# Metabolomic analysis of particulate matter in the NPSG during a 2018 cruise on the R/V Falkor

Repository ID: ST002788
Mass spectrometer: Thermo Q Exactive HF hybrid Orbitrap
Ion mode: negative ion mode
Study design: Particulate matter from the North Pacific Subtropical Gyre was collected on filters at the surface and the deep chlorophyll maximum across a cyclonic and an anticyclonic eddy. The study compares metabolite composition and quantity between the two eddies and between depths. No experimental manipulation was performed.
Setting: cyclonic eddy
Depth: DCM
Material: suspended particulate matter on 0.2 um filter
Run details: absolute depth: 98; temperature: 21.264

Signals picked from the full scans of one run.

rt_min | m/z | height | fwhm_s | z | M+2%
13.94 | 214.071 | 5.2e5 | 633 | - | -
13.94 | 88.987 | 3.7e5 | 57 | - | -
13.94 | 61.036 | 2.1e5 | 38 | - | -
13.94 | 129.018 | 1.9e5 | 66 | - | -
13.95 | 61.008 | 1.6e5 | 16 | - | -
13.97 | 61.002 | 4.3e5 | 11 | - | -
13.97 | 199.170 | 2.5e5 | 37 | - | -
13.98 | 348.870 | 1.2e5 | 9 | - | -
14.00 | 60.957 | 2.0e5 | 7 | - | -
14.00 | 157.015 | 1.5e5 | 33 | - | -
14.00 | 84.008 | 1.4e5 | 13 | - | -
14.01 | 117.018 | 2.1e5 | 22 | - | -
14.01 | 61.009 | 1.6e5 | 4 | - | -
14.01 | 256.877 | 1.1e5 | 32 | - | -
14.03 | 173.008 | 1.8e5 | 20 | - | -
14.03 | 125.899 | 1.4e5 | 48 | - | -
14.03 | 89.023 | 1.2e5 | 18 | - | -
14.04 | 189.040 | 9.4e4 | 14 | - | -
14.06 | 120.056 | 6.0e5 | 5 | - | -
14.06 | 118.040 | 5.3e5 | 4 | - | -
14.06 | 171.067 | 5.0e5 | 4 | - | -
14.06 | 196.885 | 2.2e5 | 13 | - | -
14.06 | 60.974 | 2.0e5 | 9 | - | -
14.06 | 133.040 | 1.8e5 | 11 | - | -
14.06 | 202.073 | 1.6e5 | 7 | - | -
14.06 | 173.083 | 1.5e5 | 6 | - | -
14.06 | 201.077 | 1.3e5 | 14 | - | -
14.12 | 61.017 | 3.0e5 | 6 | - | -
14.12 | 215.092 | 1.4e5 | 36 | - | -
14.14 | 336.847 | 1.1e5 | 10 | - | -
14.14 | 213.073 | 9.1e4 | 7 | - | -
14.15 | 149.008 | 1.4e5 | 7 | - | -
14.17 | 76.990 | 5.1e5 | 42 | - | -
14.17 | 121.029 | 1.6e5 | 41 | - | -
14.17 | 87.019 | 9.5e4 | 6 | - | -
14.18 | 336.834 | 1.1e5 | 12 | - | -
14.20 | 61.004 | 1.8e5 | 21 | - | -
14.21 | 80.916 | 2.4e5 | 33 | - | -
14.21 | 194.905 | 8.8e4 | 15 | - | -
14.23 | 148.961 | 1.8e5 | 17 | - | -
14.26 | 128.967 | 9.1e4 | 14 | - | -
14.28 | 173.082 | 1.2e5 | 9 | - | -
14.28 | 156.942 | 8.6e4 | 9 | - | -
14.29 | 60.967 | 5.6e5 | 8 | - | -
14.29 | 60.870 | 4.7e5 | 20 | - | -
14.29 | 210.972 | 1.3e5 | 11 | - | -
14.31 | 163.062 | 6.5e5 | 8 | - | -
14.31 | 81.045 | 6.2e5 | 12 | - | -
14.31 | 95.024 | 5.9e5 | 7 | - | -
14.31 | 60.869 | 4.9e5 | 11 | - | -
14.31 | 133.051 | 4.0e5 | 12 | - | -
14.31 | 97.040 | 3.4e5 | 5 | - | -
14.31 | 121.040 | 3.4e5 | 9 | - | -
14.31 | 152.046 | 3.2e5 | 18 | - | -
14.31 | 111.019 | 3.1e5 | 20 | - | -
14.31 | 149.046 | 2.7e5 | 12 | - | -
14.31 | 119.024 | 2.7e5 | 6 | - | -
14.31 | 69.008 | 2.4e5 | 11 | - | -
14.31 | 146.072 | 2.3e5 | 11 | - | -
14.31 | 166.061 | 2.2e5 | 9 | - | -
14.31 | 67.029 | 2.1e5 | 10 | - | -
14.31 | 134.071 | 2.0e5 | 11 | - | -
14.31 | 84.008 | 1.9e5 | 47 | - | -
14.31 | 96.056 | 1.8e5 | 20 | - | -
14.31 | 139.050 | 1.7e5 | 11 | - | -
14.31 | 202.073 | 1.7e5 | 9 | - | -
14.31 | 198.078 | 1.6e5 | 8 | - | -
14.31 | 164.046 | 1.5e5 | 10 | - | -
14.31 | 94.004 | 1.5e5 | 11 | - | -
14.31 | 60.974 | 1.4e5 | 11 | - | -
14.31 | 101.035 | 1.4e5 | 22 | - | -
14.31 | 103.003 | 7.6e4 | 10 | - | -
14.31 | 138.019 | 7.4e4 | 5 | - | -
14.32 | 171.138 | 1.2e5 | 30 | - | -
14.34 | 61.008 | 1.7e5 | 20 | - | -
14.36 | 113.035 | 2.2e5 | 14 | - | -
14.37 | 337.906 | 6.3e5 | 17 | - | -
14.37 | 249.977 | 5.6e5 | 114 | - | -
14.37 | 79.956 | 5.3e5 | 10 | - | -
14.37 | 348.870 | 3.9e5 | 5 | - | -
14.37 | 339.905 | 2.3e5 | 17 | - | -
14.37 | 231.088 | 1.0e5 | 18 | - | -
14.39 | 213.149 | 1.6e5 | 77 | - | -
14.39 | 85.028 | 1.6e5 | 71 | - | -
14.39 | 102.988 | 1.3e5 | 18 | - | -
14.39 | 165.019 | 9.5e4 | 15 | - | -
14.39 | 171.102 | 7.7e4 | 12 | - | -
14.40 | 89.023 | 1.3e5 | 83 | - | -
14.42 | 111.055 | 4.1e5 | 13 | - | -
14.42 | 138.066 | 4.0e5 | 10 | - | -
14.42 | 140.046 | 2.4e5 | 9 | - | -
14.42 | 185.082 | 1.9e5 | 6 | - | -
14.42 | 84.019 | 1.8e5 | 8 | - | -
14.42 | 112.039 | 1.0e5 | 11 | - | -
14.43 | 346.872 | 6.3e5 | 7 | - | -
14.43 | 314.865 | 6.0e5 | 8 | - | -
14.43 | 348.870 | 3.8e5 | 3 | - | -
14.43 | 176.932 | 3.8e5 | 4 | - | -
14.43 | 238.879 | 3.2e5 | 8 | - | -
14.43 | 105.959 | 1.9e5 | 17 | - | -
14.43 | 259.119 | 1.4e5 | 33 | - | -
14.43 | 87.019 | 9.9e4 | 8 | - | -
14.43 | 234.923 | 9.4e4 | 12 | - | -
14.43 | 233.103 | 7.5e4 | 6 | - | -
14.45 | 76.987 | 1.5e5 | 15 | - | -
14.45 | 103.039 | 1.2e5 | 23 | - | -
14.50 | 80.011 | 9.7e4 | 12 | - | -
14.51 | 136.076 | 8.5e4 | 8 | - | -
14.51 | 128.034 | 7.0e4 | 14 | - | -
14.56 | 273.135 | 7.8e4 | 18 | - | -
14.59 | 60.982 | 5.5e5 | 8 | - | -
14.61 | 110.035 | 6.7e5 | 5 | - | -
14.61 | 121.051 | 6.7e5 | 11 | - | -
14.61 | 133.051 | 6.6e5 | 5 | - | -
14.61 | 150.066 | 6.5e5 | 4 | - | -
14.61 | 118.040 | 6.4e5 | 16 | - | -
14.61 | 159.067 | 6.3e5 | 4 | - | -
14.61 | 108.019 | 6.0e5 | 3 | - | -
14.61 | 130.040 | 6.0e5 | 4 | - | -
14.61 | 175.062 | 5.9e5 | 4 | - | -
14.61 | 125.035 | 5.8e5 | 5 | - | -
14.61 | 171.067 | 5.6e5 | 7 | - | -
14.61 | 189.078 | 5.5e5 | 4 | - | -
14.61 | 98.024 | 5.4e5 | 4 | - | -
14.61 | 95.024 | 5.3e5 | 4 | - | -
14.61 | 86.024 | 5.3e5 | 8 | - | -
14.61 | 186.078 | 5.1e5 | 4 | - | -
14.61 | 162.067 | 5.0e5 | 5 | - | -
14.61 | 149.046 | 4.6e5 | 5 | - | -
14.61 | 90.009 | 4.3e5 | 5 | - | -
14.61 | 147.067 | 4.0e5 | 5 | - | -
14.61 | 93.008 | 4.0e5 | 4 | - | -
14.61 | 177.077 | 3.7e5 | 14 | - | -
14.61 | 187.062 | 3.7e5 | 7 | - | -
14.61 | 161.046 | 3.5e5 | 9 | - | -
14.61 | 164.046 | 3.2e5 | 5 | - | -
14.61 | 146.035 | 3.1e5 | 9 | - | -
14.61 | 144.056 | 3.0e5 | 5 | - | -
14.61 | 146.071 | 2.9e5 | 14 | - | -
14.61 | 202.073 | 2.9e5 | 5 | - | -
14.61 | 116.024 | 2.8e5 | 8 | - | -
14.61 | 201.078 | 2.8e5 | 8 | - | -
14.61 | 133.040 | 2.8e5 | 9 | - | -
14.61 | 172.062 | 2.8e5 | 9 | - | -
14.61 | 205.072 | 2.7e5 | 97 | - | -
14.61 | 137.035 | 2.5e5 | 25 | - | -
14.61 | 119.024 | 2.5e5 | 7 | - | -
14.61 | 166.061 | 2.5e5 | 12 | - | -
14.61 | 134.071 | 2.4e5 | 10 | - | -
14.61 | 96.008 | 2.3e5 | 6 | - | -
14.61 | 108.056 | 2.3e5 | 6 | - | -
14.61 | 150.030 | 2.1e5 | 21 | - | -
14.61 | 203.093 | 2.1e5 | 9 | - | -
14.61 | 147.029 | 2.0e5 | 20 | - | -
14.61 | 135.055 | 2.0e5 | 15 | - | -
14.61 | 216.089 | 1.9e5 | 6 | - | -
14.61 | 127.050 | 1.6e5 | 13 | - | -
14.61 | 89.013 | 1.5e5 | 10 | - | -
14.61 | 191.093 | 1.3e5 | 11 | - | -
14.61 | 112.039 | 1.2e5 | 6 | - | -
14.61 | 194.905 | 1.2e5 | 24 | - | -
14.61 | 149.994 | 8.9e4 | 9 | - | -
14.63 | 60.967 | 5.1e5 | 13 | - | -
14.63 | 156.942 | 1.2e5 | 16 | - | -
14.63 | 96.976 | 9.0e4 | 14 | - | -
14.63 | 171.138 | 8.7e4 | 8 | - | -
14.64 | 61.017 | 6.2e5 | 6 | - | -
14.64 | 60.870 | 6.1e5 | 7 | - | -
14.64 | 61.003 | 2.3e5 | 23 | - | -
14.64 | 348.870 | 1.3e5 | 18 | - | -
14.66 | 252.921 | 7.6e4 | 9 | - | -
14.67 | 210.908 | 1.2e5 | 36 | - | -
14.67 | 60.979 | 1.1e5 | 14 | - | -
14.69 | 60.974 | 1.8e5 | 50 | - | -
14.73 | 61.027 | 2.8e5 | 26 | - | -
14.73 | 61.009 | 1.8e5 | 28 | - | -
14.73 | 227.336 | 1.3e5 | 6 | - | -
14.75 | 61.036 | 2.2e5 | 7 | - | -
14.80 | 82.029 | 4.6e5 | 7 | - | -
14.80 | 65.997 | 4.0e5 | 5 | - | -
14.80 | 124.051 | 3.0e5 | 6 | - | -
14.80 | 110.035 | 2.9e5 | 5 | - | -
14.80 | 108.019 | 2.6e5 | 6 | - | -
14.80 | 97.040 | 1.7e5 | 5 | - | -
14.80 | 94.913 | 1.7e5 | 30 | - | -
14.80 | 161.046 | 1.6e5 | 28 | - | -
14.80 | 146.071 | 1.6e5 | 9 | - | -
14.80 | 101.023 | 1.5e5 | 80 | - | -
14.80 | 143.070 | 1.4e5 | 10 | - | -
14.80 | 113.035 | 1.2e5 | 8 | - | -
14.80 | 80.011 | 9.4e4 | 17 | - | -
14.80 | 128.034 | 8.1e4 | 8 | - | -
14.80 | 110.043 | 6.3e4 | 4 | - | -
14.81 | 114.935 | 2.6e5 | 29 | - | -
14.81 | 164.046 | 9.9e4 | 17 | - | -
14.81 | 94.963 | 8.2e4 | 9 | - | -
14.84 | 60.967 | 6.3e5 | 4 | - | -
14.84 | 116.928 | 3.9e5 | 71 | - | -
14.84 | 125.899 | 1.0e5 | 31 | - | -
14.84 | 146.035 | 8.5e4 | 5 | - | -
